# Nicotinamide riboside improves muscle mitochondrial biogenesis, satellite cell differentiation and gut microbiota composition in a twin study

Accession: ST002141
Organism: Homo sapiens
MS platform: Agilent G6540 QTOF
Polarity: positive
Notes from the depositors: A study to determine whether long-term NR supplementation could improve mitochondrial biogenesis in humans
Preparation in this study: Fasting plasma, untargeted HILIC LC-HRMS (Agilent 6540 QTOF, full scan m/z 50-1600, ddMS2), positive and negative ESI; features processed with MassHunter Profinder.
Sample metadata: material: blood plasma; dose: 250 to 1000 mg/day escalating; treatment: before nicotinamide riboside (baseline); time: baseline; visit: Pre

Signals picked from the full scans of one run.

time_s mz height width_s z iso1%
621 325.203 4.8e2 15 - -
622 132.102 9.5e2 16 - -
622 384.402 9.2e2 4 - -
623 212.148 8.1e2 14 - -
623 117.091 4.7e2 9 - -
623 147.056 5.7e2 7 - -
623 395.168 4.8e2 10 - -
624 137.071 7.7e2 9 - -
624 123.086 7.1e2 10 - -
624 226.177 5.3e2 7 - -
625 273.255 6.2e2 12 - -
625 146.077 4.1e2 4 - -
626 225.129 7.2e2 9 - -
626 234.956 4.1e2 7 - -
626 272.235 3.9e2 7 - -
626 468.388 3.9e2 8 - -
627 222.113 1.1e3 29 - -
627 150.113 8.5e2 17 - -
627 112.039 6.4e2 13 - -
627 203.065 4.4e2 10 - -
627 226.161 5.0e2 10 - -
627 316.319 3.9e2 9 - -
627 236.150 3.8e2 5 - -
628 256.176 6.2e2 12 - -
628 182.135 3.9e2 4 - -
629 385.350 5.0e2 7 - -
630 435.321 1.1e3 46 - -
630 212.148 1.0e3 4 - -
630 149.023 9.9e2 31 - -
630 145.077 9.6e2 7 - -
630 141.066 4.7e2 9 - -
630 205.120 3.8e2 6 - -
630 103.051 5.4e2 7 - -
630 183.110 3.7e2 4 - -
631 141.102 4.2e2 9 - -
632 196.152 5.4e2 18 - -
632 369.382 5.3e2 4 - -
632 310.309 4.7e2 7 - -
632 145.984 4.6e2 7 - -
632 288.290 1.1e3 6 - -
632 244.191 6.9e2 9 - -
632 223.118 4.5e2 4 - -
633 143.118 5.9e2 9 - -
633 193.929 3.9e2 35 - -
633 240.178 3.7e2 2 - -
634 209.138 8.2e2 18 - -
634 179.128 7.7e2 14 - -
634 236.150 4.7e2 4 - -
634 298.222 4.3e2 10 - -
635 437.345 1.0e3 43 - -
635 281.196 9.7e2 9 1 32
635 325.199 5.8e2 5 - -
635 394.165 1.6e3 12 - -
635 382.378 1.3e3 19 - -
635 251.185 1.2e3 31 - -
635 422.325 4.9e2 11 - -
635 197.128 4.0e2 9 - -
636 336.324 7.7e2 26 - -
636 89.060 5.0e2 21 - -
636 214.252 3.9e2 5 - -
637 196.125 6.6e2 12 - -
637 419.313 5.0e2 7 - -
637 298.226 5.0e2 6 - -
637 223.155 1.6e3 15 - -
637 312.363 5.7e2 8 - -
637 112.039 5.5e2 9 - -
637 125.071 4.3e2 8 - -
637 159.124 3.9e2 7 - -
637 183.113 3.9e2 5 - -
638 392.288 2.3e3 80 1 23
638 309.228 1.1e3 15 - -
638 295.212 1.0e3 27 - -
638 312.240 5.1e2 6 - -
638 358.368 5.0e2 9 - -
638 210.170 4.4e2 8 - -
638 429.404 4.0e2 6 - -
638 372.347 3.8e2 6 - -
638 119.089 1.2e3 7 - -
638 165.111 8.3e2 13 - -
638 369.384 5.9e2 10 - -
638 117.090 5.7e2 6 - -
638 157.170 3.7e2 9 - -
639 237.170 1.4e3 29 - -
639 256.174 8.3e2 9 - -
639 226.180 6.2e2 6 - -
639 279.159 5.6e2 10 - -
639 226.160 5.5e2 4 - -
640 193.143 1.4e3 27 - -
640 199.132 6.0e2 9 - -
640 210.135 4.3e2 4 - -
640 182.102 4.0e2 7 - -
640 168.123 1.9e3 18 - -
640 195.185 5.7e2 7 - -
640 237.233 5.6e2 10 - -
640 142.096 5.6e2 12 - -
640 169.098 5.5e2 7 - -
641 707.494 1.0e3 5 - -
641 236.148 4.3e2 5 - -
641 537.536 2.3e3 6 - -
641 708.509 2.0e3 4 1 56
641 152.118 1.1e3 15 - -
641 780.635 6.3e2 7 - -
641 694.496 5.0e2 4 - -
641 152.101 4.7e2 23 - -
641 610.621 4.2e2 6 - -
641 238.173 3.9e2 6 - -
642 538.539 1.5e3 4 - -
642 563.463 6.2e2 6 - -
643 439.384 7.8e2 5 - -
643 714.593 4.1e2 5 - -
643 155.081 3.8e2 3 - -
644 522.594 5.7e2 7 - -
644 728.605 4.8e2 4 - -
645 698.590 5.4e2 2 - -
645 172.956 8.2e2 7 - -
645 209.138 6.2e2 7 - -
645 227.171 6.0e2 7 - -
645 756.636 5.3e2 4 - -
645 213.101 5.0e2 7 - -
646 593.598 7.4e2 5 - -
646 235.000 6.1e2 2 - -
646 550.626 5.7e2 6 - -
646 143.117 4.4e2 7 - -
647 139.045 4.7e2 7 - -
648 812.700 4.5e2 6 - -
648 364.308 4.2e2 8 - -
648 150.127 4.1e2 10 - -
648 684.607 4.0e2 13 - -
649 312.322 6.7e2 4 - -
649 285.297 3.9e2 7 - -
649 701.630 4.9e2 7 - -
649 107.069 4.2e2 6 - -
650 683.600 5.2e2 11 - -
651 513.422 5.7e2 5 - -
652 700.627 8.2e2 7 - -
652 902.816 5.8e2 9 - -
652 822.752 5.6e2 9 - -
652 794.721 4.7e2 7 - -
653 395.358 8.1e2 6 - -
654 874.785 5.0e2 4 - -
654 796.737 4.7e2 7 1 71
654 557.447 5.0e2 8 - -
654 211.086 4.2e2 3 - -
654 183.108 3.8e2 6 - -
655 848.770 4.8e2 10 - -
655 230.174 4.3e2 12 - -
655 876.795 4.0e2 11 - -
655 237.229 3.9e2 6 - -
656 484.413 4.2e2 5 - -
656 675.677 8.3e2 13 - -
656 702.543 5.0e2 7 - -
656 309.299 4.9e2 6 - -
656 606.389 3.8e2 5 - -
657 213.145 5.3e2 8 - -
657 240.192 4.0e2 4 - -
659 354.338 5.2e2 15 - -
659 161.071 5.1e2 7 - -
659 601.469 4.4e2 9 - -
659 107.070 4.0e2 7 - -
659 322.277 5.2e2 4 - -
659 396.355 3.9e2 9 - -
660 408.330 5.1e2 12 - -
660 484.391 4.1e2 7 - -
660 149.023 4.0e2 22 - -
661 226.123 5.8e2 66 - -
661 924.007 4.3e2 6 - -
662 243.289 8.1e2 7 - -
662 396.333 4.8e2 3 - -
662 547.399 4.6e2 19 - -
662 538.538 7.5e2 18 - -
662 313.327 4.2e2 6 - -
662 300.201 3.8e2 6 - -
662 349.291 3.8e2 7 - -
663 114.055 5.5e2 19 - -
663 341.355 5.3e2 7 - -
663 316.317 4.7e2 6 - -
663 183.101 3.8e2 5 - -
663 319.284 5.1e2 17 - -
663 367.372 4.0e2 9 - -
663 89.059 3.8e2 6 - -
664 325.201 5.6e2 14 - -
664 131.082 4.0e2 17 - -
665 198.185 4.0e2 7 - -
665 162.066 3.9e2 4 - -
665 227.174 1.2e3 9 - -
665 288.251 8.2e2 4 - -
665 213.146 7.5e2 4 - -
665 251.155 6.0e2 14 - -
665 454.390 5.5e2 7 - -
665 673.527 3.9e2 21 - -
666 136.051 8.5e2 10 - -
667 227.170 1.0e3 9 - -
667 676.679 5.3e2 26 - -
667 181.169 5.1e2 4 - -
667 327.201 4.2e2 4 - -
667 112.039 6.3e2 14 - -
667 711.209 4.7e2 12 - -
667 107.070 4.0e2 13 - -
668 337.327 8.3e2 32 - -
668 422.348 6.3e2 15 - -
